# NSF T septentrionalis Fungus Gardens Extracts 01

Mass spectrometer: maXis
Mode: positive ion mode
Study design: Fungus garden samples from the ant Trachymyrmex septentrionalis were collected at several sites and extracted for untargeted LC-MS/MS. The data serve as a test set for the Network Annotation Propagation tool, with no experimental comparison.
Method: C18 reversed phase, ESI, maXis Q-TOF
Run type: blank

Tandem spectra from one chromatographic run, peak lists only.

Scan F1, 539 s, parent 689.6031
282.2724 | 4
311.2578 | 7
523.4730 | 4
535.4889 | 5
537.4860 | 100
538.4880 | 25
549.4858 | 25
550.4929 | 25
575.5004 | 6
689.6036 | 19

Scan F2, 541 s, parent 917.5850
184.0797 | 6
278.1061 | 5
285.2471 | 5
306.0344 | 62
307.0386 | 7
313.0513 | 5
321.7331 | 4
349.0746 | 50
350.0878 | 15
591.4914 | 8
677.9553 | 6
761.6952 | 4
789.9699 | 9
795.5996 | 9
796.5772 | 4
860.5134 | 5
874.5486 | 44
875.5406 | 17
876.5563 | 7
888.9241 | 4
914.6451 | 7
917.5793 | 100

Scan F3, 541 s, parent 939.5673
241.1944 | 6
251.1169 | 7
283.2680 | 7
286.2052 | 7
360.1577 | 6
365.0508 | 9
385.0074 | 9
403.3130 | 7
465.7622 | 7
523.4783 | 8
585.4803 | 8
659.3052 | 6
672.3953 | 8
683.1091 | 9
722.4742 | 7
861.3905 | 6
878.7327 | 7
884.7884 | 7
901.6191 | 7
903.5368 | 9
937.6641 | 8
939.5617 | 100

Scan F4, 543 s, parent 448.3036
168.0640 | 26
175.0857 | 17
193.1015 | 33
194.0946 | 20
206.0220 | 45
232.0385 | 26
247.2435 | 15
248.0298 | 59
249.0618 | 20
250.0644 | 23
266.0433 | 39
267.0378 | 22
273.0639 | 27
284.0527 | 21
285.0602 | 23
291.0726 | 100
299.2568 | 67
300.2598 | 17
309.0836 | 20
327.2920 | 49
361.0300 | 23
428.4337 | 17

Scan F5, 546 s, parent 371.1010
227.0363 | 11
237.1616 | 14
251.9647 | 12
265.0130 | 9
267.0007 | 48
268.0051 | 15
268.9831 | 19
269.9833 | 19
278.9708 | 9
281.0526 | 38
283.0284 | 9
284.2082 | 11
285.0110 | 100
285.9653 | 8
286.0102 | 34
299.0615 | 60
300.0651 | 16
303.0233 | 25
305.0078 | 14
340.9994 | 8
355.0726 | 16
368.4348 | 14

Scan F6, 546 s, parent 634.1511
223.0626 | 6
224.0625 | 7
225.0607 | 11
226.0465 | 5
227.0418 | 12
268.9917 | 6
285.0115 | 7
286.0067 | 7
287.0097 | 13
299.0626 | 8
300.0629 | 8
301.0612 | 16
302.0623 | 11
355.0684 | 12
356.0722 | 15
357.0706 | 30
358.0689 | 24
359.0647 | 8
360.0298 | 6
362.0253 | 7
376.0806 | 6
634.1522 | 100

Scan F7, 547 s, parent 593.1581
239.0940 | 12
240.1022 | 21
249.1861 | 8
267.0001 | 8
267.9945 | 9
268.9786 | 8
281.0507 | 13
285.0092 | 100
286.0088 | 37
299.0611 | 43
303.0202 | 25
339.0377 | 13
344.9863 | 17
355.0685 | 45
356.0682 | 31
357.0553 | 8
400.9965 | 23
402.9892 | 13
415.0421 | 8
418.9963 | 10
438.3191 | 8
591.4155 | 15

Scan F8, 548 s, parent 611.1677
223.0655 | 19
225.0434 | 21
226.0470 | 11
239.0973 | 10
267.0008 | 10
285.0077 | 34
286.0154 | 18
286.9997 | 10
297.1945 | 7
299.0524 | 8
300.0569 | 9
303.0225 | 10
341.0172 | 22
342.0197 | 8
355.0239 | 7
355.0708 | 100
356.0707 | 22
357.0678 | 8
360.0304 | 14
371.0998 | 9
418.9855 | 11
609.3400 | 15

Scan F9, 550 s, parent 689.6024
537.4873 | 100
538.4935 | 18
549.4840 | 9
689.6058 | 15

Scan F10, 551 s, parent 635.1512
173.0126 | 6
254.1196 | 6
255.1559 | 8
269.9846 | 6
286.9999 | 7
302.0651 | 7
325.3154 | 6
355.0599 | 7
357.0678 | 9
359.0645 | 11
374.1039 | 6
404.9599 | 6
405.1755 | 5
424.4142 | 5
438.3979 | 6
440.3919 | 6
454.3264 | 5
620.2533 | 5
631.5045 | 5
632.1516 | 5
633.1519 | 100
635.1469 | 32

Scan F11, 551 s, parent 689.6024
537.4863 | 100
538.4918 | 19
549.4856 | 8
689.6036 | 12

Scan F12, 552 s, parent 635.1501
199.1480 | 13
226.0594 | 12
299.0526 | 14
301.0539 | 11
306.0153 | 12
313.3401 | 14
324.1903 | 12
342.1986 | 13
345.2265 | 12
351.3106 | 18
355.0668 | 11
356.0737 | 16
357.0569 | 14
359.0719 | 13
376.2472 | 15
399.2879 | 13
405.2114 | 11
443.2373 | 14
632.6100 | 12
633.1474 | 100
633.2183 | 13
635.1471 | 30

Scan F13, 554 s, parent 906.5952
198.0531 | 51
291.0716 | 53
308.0403 | 35
309.0899 | 54
328.1071 | 37
335.0990 | 38
348.0443 | 35
349.0743 | 100
603.5235 | 33
604.5491 | 38
611.4492 | 37
620.9911 | 51
717.6351 | 34
722.4727 | 60
739.4590 | 71
807.6006 | 33
847.5327 | 34
853.7307 | 50
860.5245 | 56
899.0826 | 37
903.5610 | 92
904.5528 | 87

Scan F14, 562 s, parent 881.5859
188.0114 | 19
193.0984 | 37
215.1815 | 22
248.0324 | 34
249.0632 | 30
250.0605 | 21
266.0400 | 25
284.0529 | 36
291.0723 | 100
305.9962 | 25
309.0888 | 55
327.0975 | 59
337.1046 | 20
391.2855 | 21
639.3583 | 18
657.4609 | 46
739.4557 | 40
818.7343 | 41
877.7435 | 46
878.7569 | 39
879.5967 | 24
879.7665 | 21

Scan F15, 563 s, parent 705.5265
195.0084 | 20
225.2188 | 12
233.2273 | 11
306.0853 | 11
313.2565 | 11
326.0817 | 15
337.0960 | 12
406.3478 | 11
510.4518 | 11
532.4691 | 11
536.4608 | 16
537.4923 | 11
549.4934 | 30
553.4995 | 12
562.4827 | 13
563.5036 | 100
564.5089 | 22
565.5067 | 20
589.5289 | 20
690.5351 | 18
703.4728 | 11
703.6859 | 17

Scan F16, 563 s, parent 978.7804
203.1353 | 15
259.9299 | 17
283.2639 | 60
284.2672 | 27
291.2635 | 14
293.2073 | 15
309.2782 | 100
310.2816 | 23
374.0312 | 16
401.0849 | 16
510.4585 | 15
565.5273 | 15
571.2082 | 14
603.5193 | 14
647.4348 | 13
709.4860 | 15
711.2121 | 17
714.4995 | 21
722.4799 | 22
941.6249 | 16
974.5265 | 19
975.7822 | 14

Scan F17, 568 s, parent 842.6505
193.0459 | 9
198.9708 | 7
243.8883 | 7
271.9135 | 7
272.1839 | 8
298.2704 | 9
336.1499 | 17
350.2250 | 7
357.2014 | 9
481.2022 | 8
531.4601 | 8
563.4400 | 7
600.3832 | 8
702.4611 | 7
725.5122 | 8
729.5297 | 11
739.8157 | 10
782.5901 | 9
791.3416 | 13
810.6169 | 8
840.6317 | 21
842.6494 | 100

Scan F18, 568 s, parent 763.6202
184.0730 | 45
200.1274 | 9
365.2320 | 19
365.2602 | 9
367.2424 | 19
399.3873 | 8
425.3410 | 15
429.4509 | 9
439.1026 | 11
575.5024 | 22
576.5128 | 9
577.5190 | 28
589.8911 | 8
591.4704 | 9
591.5267 | 18
592.5349 | 10
605.4708 | 10
625.5190 | 16
730.5660 | 9
759.6147 | 9
761.5999 | 35
763.6172 | 100

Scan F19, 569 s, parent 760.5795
184.0743 | 100
185.0799 | 5
233.1534 | 5
349.2713 | 5
365.2298 | 6
397.3853 | 23
398.3810 | 12
415.0420 | 5
425.3549 | 6
563.4294 | 4
575.4957 | 5
576.5108 | 5
577.5150 | 7
589.5218 | 5
617.5672 | 9
619.5629 | 9
757.5084 | 14
757.5533 | 6
757.6177 | 7
758.0168 | 6
758.5587 | 9
759.0212 | 7

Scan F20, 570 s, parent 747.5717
184.0733 | 16
213.1104 | 5
308.2943 | 6
328.2910 | 4
413.3524 | 14
414.3572 | 7
439.3659 | 4
575.5059 | 15
576.4911 | 5
577.5142 | 13
578.5300 | 7
587.5131 | 4
603.5333 | 37
604.5413 | 19
605.5454 | 16
607.5519 | 7
635.4477 | 21
637.4503 | 5
677.4700 | 5
695.6695 | 4
745.5608 | 32
747.5752 | 100

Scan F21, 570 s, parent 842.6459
188.0919 | 6
239.0487 | 7
241.7520 | 6
268.1480 | 6
279.0880 | 10
290.1423 | 7
299.2548 | 6
423.1828 | 8
556.3885 | 6
578.5055 | 7
579.5376 | 10
589.5111 | 6
591.5176 | 6
666.4292 | 6
718.3239 | 6
721.4453 | 7
722.4503 | 6
730.5213 | 10
740.5945 | 8
839.6392 | 7
840.6404 | 18
842.6431 | 100

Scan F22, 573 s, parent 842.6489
186.0861 | 6
213.0872 | 6
267.0840 | 4
279.0981 | 5
308.1414 | 5
323.2023 | 5
329.2422 | 5
391.2080 | 5
458.4044 | 5
505.0965 | 5
509.8593 | 5
537.4951 | 8
575.5031 | 5
657.2966 | 5
687.4179 | 6
730.5131 | 9
779.5920 | 8
791.3468 | 9
792.3804 | 8
838.6483 | 6
840.6321 | 32
842.6454 | 100

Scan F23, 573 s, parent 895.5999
166.0263 | 5
168.0668 | 10
184.0409 | 11
193.0957 | 18
232.0373 | 7
248.0329 | 25
249.0332 | 6
249.0627 | 27
266.0435 | 35
273.0615 | 28
274.0685 | 6
284.0548 | 57
291.0739 | 100
292.0767 | 15
296.2924 | 6
309.0847 | 45
310.0869 | 6
327.0958 | 65
523.4764 | 8
747.5712 | 5
834.7318 | 8
893.7595 | 12

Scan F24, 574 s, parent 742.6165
185.0143 | 9
195.0038 | 29
198.9733 | 30
216.9804 | 9
217.9992 | 10
221.0458 | 9
223.0609 | 15
233.1907 | 8
241.0714 | 100
242.0743 | 18
265.2525 | 21
325.2708 | 11
551.5189 | 16
552.5057 | 12
575.5057 | 18
601.5112 | 16
603.5361 | 80
604.5467 | 33
605.5496 | 10
633.4404 | 12
739.4615 | 13
740.4562 | 18

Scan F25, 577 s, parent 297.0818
185.1352 | 16
197.1275 | 16
207.0324 | 16
223.1147 | 13
225.0420 | 69
228.9959 | 13
238.1393 | 12
249.0787 | 7
249.9902 | 12
255.0874 | 16
255.2932 | 13
265.0240 | 23
267.0093 | 26
267.9984 | 16
268.9718 | 15
268.9932 | 9
281.0504 | 45
282.0529 | 29
283.0305 | 100
284.0302 | 30
285.0234 | 20

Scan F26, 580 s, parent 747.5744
184.0735 | 10
185.9935 | 5
189.1635 | 4
203.1841 | 4
241.0693 | 8
305.2224 | 4
336.2158 | 5
367.3764 | 4
396.0365 | 4
407.3584 | 4
575.4985 | 15
578.5221 | 6
603.5305 | 21
604.5402 | 19
605.5472 | 16
606.5466 | 10
635.4511 | 11
677.5051 | 5
744.6509 | 6
745.5584 | 11
745.6387 | 5
747.5746 | 100

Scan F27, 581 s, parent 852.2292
223.0626 | 47
224.0655 | 28
225.0424 | 12
226.0432 | 17
281.0515 | 30
285.0076 | 14
297.0895 | 20
299.0619 | 76
300.0670 | 12
341.0193 | 15
355.0707 | 100
356.0689 | 51
357.0683 | 27
359.0255 | 30
360.0315 | 21
361.0290 | 23
371.1012 | 30
429.0884 | 50
430.0834 | 17
431.0812 | 17
736.4949 | 14
808.0046 | 30

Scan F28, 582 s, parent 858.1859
192.0606 | 9
223.0636 | 26
225.0598 | 32
264.2413 | 8
281.0537 | 8
286.9999 | 8
300.0663 | 9
355.0681 | 18
356.0764 | 13
357.0668 | 23
361.0173 | 10
429.3774 | 17
431.0867 | 23
521.1996 | 9
537.4918 | 20
559.4725 | 10
560.4678 | 12
591.5269 | 10
767.4237 | 8
801.0612 | 9
813.5245 | 8
858.1861 | 100

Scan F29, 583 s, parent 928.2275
223.0653 | 53
299.0598 | 88
341.0183 | 38
355.0726 | 100
356.0723 | 37
357.0532 | 78
358.0512 | 20
359.0262 | 99
360.0308 | 26
371.0994 | 45
373.0774 | 20
400.9938 | 30
415.0372 | 89
416.0402 | 41
417.0315 | 45
418.9958 | 40
429.0878 | 25
431.0916 | 26
475.0064 | 26
476.0139 | 18
489.0588 | 29
924.0381 | 25

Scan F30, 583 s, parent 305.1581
175.1520 | 12
220.1760 | 16
221.8761 | 5
248.8990 | 14
256.1198 | 7
279.0546 | 18
303.2521 | 14
305.1598 | 100

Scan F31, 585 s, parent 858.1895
223.0650 | 8
284.1968 | 6
299.0655 | 14
300.0663 | 9
355.0730 | 33
356.0710 | 32
357.0678 | 35
358.0762 | 11
361.0398 | 8
372.1015 | 6
373.0984 | 31
374.0732 | 7
376.0741 | 7
411.3644 | 16
412.3640 | 10
429.0900 | 11
429.3726 | 15
430.0839 | 13
431.0793 | 16
432.0989 | 16
714.5016 | 13
858.1871 | 100

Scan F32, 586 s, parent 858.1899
223.0657 | 22
224.0724 | 10
227.0498 | 8
300.0638 | 13
355.0704 | 21
356.0684 | 26
357.0667 | 37
358.0634 | 14
359.0207 | 12
371.0929 | 12
372.1102 | 17
373.0957 | 8
397.3297 | 8
411.3680 | 8
429.3747 | 26
431.0833 | 17
432.0832 | 13
575.5033 | 8
814.5466 | 7
856.0666 | 8
856.6453 | 8
858.1849 | 100

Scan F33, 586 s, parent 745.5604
184.0783 | 24
223.0627 | 9
241.0682 | 9
309.2013 | 11
397.4282 | 10
423.3778 | 10
508.2971 | 9
549.4830 | 16
575.4963 | 37
577.5236 | 14
589.5229 | 10
602.5156 | 9
603.5388 | 79
604.5391 | 37
605.5430 | 32
634.4174 | 12
639.3309 | 10
701.4659 | 9
740.2401 | 9
743.5673 | 18
743.6558 | 11
745.5579 | 100

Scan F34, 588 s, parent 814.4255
184.0735 | 100
215.0460 | 19
259.9169 | 19
259.9419 | 24
307.2695 | 22
318.0707 | 18
335.2891 | 18
487.1480 | 18
489.3667 | 17
512.1500 | 18
514.1634 | 26
523.4732 | 32
538.2692 | 22
541.1618 | 20
575.4917 | 18
593.2620 | 19
597.3480 | 17
627.5159 | 17
659.5995 | 18
681.5059 | 18
718.4481 | 20
753.3837 | 20

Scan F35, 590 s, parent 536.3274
224.0757 | 15
241.1880 | 10
253.0455 | 43
255.0486 | 15
267.0024 | 12
282.2790 | 33
283.2826 | 21
286.0145 | 13
300.0691 | 13
301.0538 | 10
309.1035 | 99
310.3055 | 14
311.1167 | 12
327.1119 | 12
345.9995 | 9
365.1686 | 100
366.1843 | 13
366.3569 | 13
521.5017 | 12
533.4759 | 10
534.5005 | 11
534.5540 | 15

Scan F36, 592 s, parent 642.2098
223.0593 | 9
224.0666 | 5
225.0432 | 18
237.0785 | 54
238.0816 | 14
239.0880 | 9
266.9991 | 9
268.9747 | 5
281.0525 | 10
285.0102 | 25
299.0614 | 66
300.0633 | 9
303.0198 | 6
341.0193 | 13
342.0171 | 6
355.0694 | 100
356.0709 | 24
357.0667 | 13
359.0280 | 31
360.0345 | 6
373.0771 | 8
429.0903 | 7

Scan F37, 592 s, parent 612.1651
195.1219 | 11
223.0648 | 67
224.0665 | 17
225.0436 | 61
227.0249 | 12
266.9991 | 17
281.0518 | 29
283.0287 | 11
285.0055 | 20
287.0120 | 13
297.0846 | 9
299.0617 | 100
300.0631 | 24
301.0587 | 12
355.0711 | 76
356.0709 | 43
357.0849 | 14
358.0706 | 7
373.0844 | 13
609.3497 | 17
609.5112 | 9
610.3546 | 9

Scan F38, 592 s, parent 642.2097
223.0643 | 16
225.0461 | 16
227.0377 | 6
237.0795 | 68
238.0797 | 11
239.0876 | 10
266.9986 | 5
268.9803 | 11
281.0487 | 12
285.0078 | 31
286.0089 | 7
287.0049 | 8
299.0620 | 47
300.0611 | 22
303.0244 | 8
341.0172 | 10
355.0700 | 100
356.0671 | 29
357.0662 | 17
359.0284 | 30
360.0293 | 12
373.0793 | 17

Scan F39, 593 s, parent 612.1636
209.0142 | 8
220.2027 | 7
223.0597 | 31
223.0858 | 12
225.0421 | 68
226.0429 | 31
227.0210 | 12
239.0957 | 19
281.0520 | 38
282.0528 | 8
283.0360 | 10
285.0087 | 26
299.0631 | 81
300.0628 | 37
301.0590 | 35
304.0162 | 10
355.0691 | 100
356.0709 | 23
357.0728 | 27
418.0435 | 7
609.3525 | 14
610.3441 | 9

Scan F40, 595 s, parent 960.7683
309.2800 | 100
310.2815 | 24
354.2979 | 6
957.5165 | 4
957.5587 | 5
958.5533 | 6
960.7573 | 6

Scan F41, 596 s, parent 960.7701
273.2711 | 4
309.2797 | 100
310.2822 | 27
311.2840 | 9
353.3020 | 10
793.4940 | 5
958.5535 | 9
960.7704 | 8

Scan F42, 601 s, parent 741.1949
225.0431 | 14
239.0567 | 7
239.0947 | 19
240.0949 | 5
266.9995 | 6
281.0515 | 30
283.0467 | 9
285.0115 | 9
299.0624 | 100
300.0638 | 23
301.0590 | 14
326.9628 | 7
341.0191 | 15
344.9764 | 17
355.0708 | 20
359.0283 | 47
360.0309 | 17
361.0231 | 11
415.0382 | 25
416.0375 | 14
429.0900 | 6
739.4503 | 5

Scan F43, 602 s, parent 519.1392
223.0636 | 12
225.0448 | 19
239.0960 | 11
265.0217 | 6
281.0488 | 12
283.0258 | 7
285.0397 | 6
299.0600 | 100
300.0616 | 14
301.0621 | 14
326.0014 | 7
326.9719 | 14
344.9771 | 28
345.9655 | 8
355.0689 | 6
373.0923 | 7
484.4442 | 7
516.4651 | 11
516.5317 | 6
517.3018 | 9
517.5070 | 7
517.5392 | 9

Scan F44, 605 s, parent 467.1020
213.1118 | 13
221.8677 | 9
225.0390 | 12
227.0424 | 14
235.0818 | 12
244.2002 | 9
254.2479 | 10
281.0478 | 10
282.0520 | 15
287.0049 | 11
299.0584 | 8
301.0605 | 7
326.9854 | 21
343.0146 | 23
361.0266 | 18
362.0222 | 9
363.0271 | 13
363.0478 | 14
435.0821 | 8
464.3853 | 8
464.4719 | 7
467.1054 | 100

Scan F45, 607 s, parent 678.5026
175.1323 | 19
240.1911 | 18
262.2583 | 34
298.2673 | 32
312.3258 | 39
316.3017 | 19
327.0768 | 31
363.1646 | 19
439.2064 | 27
453.2257 | 43
454.2340 | 19
523.4727 | 100
535.4785 | 33
537.4962 | 87
551.3235 | 46
552.3250 | 62
564.5161 | 24
565.3457 | 52
662.6476 | 29
676.4451 | 20
676.5297 | 19
678.5126 | 33

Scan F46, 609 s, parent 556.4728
209.0174 | 8
218.1534 | 5
269.2109 | 4
271.0037 | 3
280.2552 | 5
281.2771 | 3
282.2959 | 4
287.0099 | 4
288.1569 | 7
289.1116 | 5
299.3050 | 4
302.2455 | 4
304.1916 | 5
355.0789 | 4
367.1510 | 3
383.2253 | 4
386.2025 | 3
388.9667 | 3
429.3956 | 3
526.3997 | 4
554.5085 | 4
556.4739 | 100

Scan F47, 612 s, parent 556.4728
223.0705 | 4
225.0458 | 7
270.7923 | 5
280.2668 | 5
282.0582 | 4
283.2900 | 2
287.0060 | 4
287.2749 | 3
299.1145 | 3
304.1986 | 10
305.1939 | 4
415.0334 | 3
443.1243 | 3
452.4688 | 4
453.4799 | 3
477.4763 | 4
526.3996 | 3
537.5148 | 3
538.4730 | 4
539.4882 | 3
540.5551 | 2
556.4705 | 100

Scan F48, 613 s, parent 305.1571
217.8883 | 7
233.9058 | 7
236.0727 | 5
253.9088 | 8
279.1475 | 9
302.0640 | 5
303.2461 | 8
305.1554 | 100

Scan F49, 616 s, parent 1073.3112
223.0653 | 20
239.0942 | 14
240.1043 | 14
297.0869 | 19
299.0613 | 37
300.0641 | 18
342.0302 | 11
355.0687 | 100
356.0750 | 33
357.0724 | 13
358.0680 | 19
359.0246 | 29
371.1041 | 40
372.1086 | 29
373.0870 | 16
429.0884 | 57
430.0925 | 36
431.0819 | 14
445.1149 | 31
446.1297 | 11
503.0974 | 18
906.0725 | 10

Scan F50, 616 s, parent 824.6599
195.0051 | 14
223.1647 | 13
255.0840 | 11
270.2397 | 14
276.1271 | 12
283.2910 | 11
325.2434 | 13
342.2231 | 14
350.2008 | 22
351.2154 | 11
352.0357 | 12
480.3322 | 100
481.3267 | 22
503.2605 | 11
523.4719 | 11
551.5037 | 12
567.3516 | 12
592.4711 | 12
610.4623 | 32
611.5078 | 11
640.0101 | 11
765.4653 | 13

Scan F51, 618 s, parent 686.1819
207.0315 | 10
223.0648 | 58
224.0658 | 15
225.0417 | 21
226.0441 | 9
227.0281 | 11
281.0531 | 21
282.0550 | 22
285.0026 | 17
286.0049 | 8
299.0606 | 68
300.0626 | 17
301.0621 | 10
303.0204 | 14
341.0190 | 9
355.0687 | 100
356.0766 | 19
357.0677 | 15
359.0310 | 26
360.0326 | 8
373.0818 | 9
429.0893 | 20

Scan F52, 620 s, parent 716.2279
195.0032 | 14
223.0637 | 17
225.0444 | 10
237.0795 | 54
238.0793 | 14
239.0806 | 7
281.0529 | 10
285.0079 | 25
299.0618 | 43
300.0636 | 10
341.0164 | 20
355.0695 | 100
356.0731 | 29
357.0665 | 15
359.0281 | 48
360.0254 | 15
361.0222 | 8
371.1013 | 8
429.0886 | 20
430.0853 | 7
523.4692 | 20
524.4756 | 7

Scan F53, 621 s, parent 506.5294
226.2511 | 8
241.1517 | 6
244.1781 | 7
254.2464 | 10
254.2706 | 11
256.2581 | 16
268.3025 | 19
271.1240 | 10
340.3141 | 10
353.3887 | 7
408.4302 | 8
412.1427 | 9
422.4611 | 10
442.9692 | 7
452.4709 | 7
464.5331 | 7
465.4937 | 7
472.4238 | 7
490.5296 | 6
503.4857 | 8
504.4600 | 7
506.5336 | 100

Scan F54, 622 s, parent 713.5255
195.0024 | 13
223.0605 | 6
237.0785 | 23
280.2702 | 5
281.0500 | 6
285.0106 | 17
299.0595 | 30
299.2580 | 8
300.0614 | 8
341.0190 | 9
355.0667 | 43
356.0671 | 9
359.0287 | 22
360.0312 | 6
371.1008 | 11
373.0805 | 8
429.0896 | 9
433.3074 | 12
523.4724 | 100
524.4749 | 49
525.4754 | 8
692.5402 | 5

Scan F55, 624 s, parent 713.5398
195.0037 | 8
237.0801 | 13
299.0726 | 4
299.2578 | 16
342.0292 | 4
355.0642 | 12
356.0710 | 6
359.0301 | 8
377.3188 | 5
378.3262 | 9
384.3661 | 5
429.0916 | 5
433.3055 | 32
434.3112 | 14
523.4728 | 100
524.4751 | 48
525.4913 | 9
545.4514 | 6
575.4996 | 7
711.4485 | 5
711.6281 | 5
713.5472 | 21

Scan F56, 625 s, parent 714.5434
195.0030 | 35
237.0769 | 6
299.0660 | 8
355.0715 | 8
359.0320 | 7
363.1707 | 6
415.0416 | 5
419.2296 | 5
433.3094 | 36
434.3141 | 16
523.4724 | 100
524.4759 | 34
525.4847 | 8
573.4705 | 4
575.5026 | 4
714.5491 | 14

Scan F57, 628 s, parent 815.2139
225.0410 | 14
239.0935 | 32
240.0920 | 10
281.0498 | 18
285.0095 | 29
287.0007 | 7
299.0590 | 50
300.0664 | 12
301.0579 | 16
303.0215 | 9
341.0117 | 8
342.0161 | 8
344.9744 | 13
355.0693 | 100
356.0681 | 9
357.0663 | 17
359.0277 | 26
360.0237 | 15
400.9915 | 8
415.0348 | 12
418.9933 | 9
813.6431 | 7

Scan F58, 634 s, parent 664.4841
227.1369 | 16
248.1177 | 16
265.2542 | 19
282.2780 | 51
291.1375 | 22
300.2919 | 38
301.2910 | 18
318.2878 | 16
368.3868 | 51
370.3727 | 14
442.2521 | 17
493.1454 | 15
495.2647 | 29
523.4689 | 21
525.4789 | 18
552.3350 | 14
632.6477 | 15
650.6505 | 100
661.6005 | 21
661.6477 | 17
662.5931 | 17
662.6682 | 15

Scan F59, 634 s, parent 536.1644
223.0668 | 5
225.0428 | 8
239.0974 | 7
240.0945 | 5
281.0523 | 30
282.0479 | 7
282.2776 | 10
283.0394 | 6
299.0614 | 100
300.0636 | 22
301.0574 | 10
326.9637 | 13
327.9686 | 5
341.0165 | 5
344.9776 | 21
345.9820 | 6
359.0283 | 8
415.0361 | 15
416.0355 | 8
417.0378 | 6

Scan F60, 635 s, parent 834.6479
209.1207 | 5
239.0960 | 5
279.2387 | 5
291.2213 | 7
299.0685 | 7
309.2801 | 19
310.2813 | 7
355.0786 | 6
423.3160 | 6
432.0648 | 5
439.2022 | 6
453.2166 | 5
475.0114 | 6
492.9947 | 5
581.3724 | 6
597.3082 | 7
603.4156 | 5
691.6454 | 8
791.7091 | 5
831.6426 | 5
832.7438 | 7
834.6486 | 100

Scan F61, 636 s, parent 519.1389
209.0108 | 5
225.0412 | 13
227.0430 | 4
239.0945 | 9
266.9948 | 7
281.0517 | 25
281.0781 | 8
282.0487 | 26
283.0359 | 22
284.0240 | 5
285.0081 | 8
299.0619 | 100
300.0638 | 33
301.0638 | 10
326.9695 | 17
327.9714 | 7
344.9789 | 32
345.9743 | 21
415.0292 | 5
440.0851 | 4
517.4764 | 5
517.5191 | 5

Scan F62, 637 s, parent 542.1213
242.0942 | 4
281.0548 | 3
282.0511 | 8
283.0502 | 8
284.0515 | 9
285.0451 | 5
299.0642 | 10
300.0633 | 23
301.0608 | 29
302.0598 | 11
303.0610 | 10
304.0659 | 3
330.9639 | 4
346.9762 | 12
347.9738 | 10
348.9681 | 7
360.0267 | 4
361.0304 | 6
363.0346 | 5
418.0356 | 6
419.0305 | 5
542.1210 | 100

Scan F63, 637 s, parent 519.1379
214.0550 | 5
221.0852 | 8
224.0605 | 5
239.0930 | 15
281.0491 | 29
282.0475 | 7
283.0311 | 11
299.0622 | 100
300.0596 | 27
301.0548 | 19
326.9613 | 9
341.0211 | 8
342.9899 | 9
344.9729 | 44
345.9762 | 6
346.9746 | 10
355.0709 | 5
359.0298 | 7
372.9980 | 5
416.0519 | 7
419.0324 | 6
444.3852 | 6
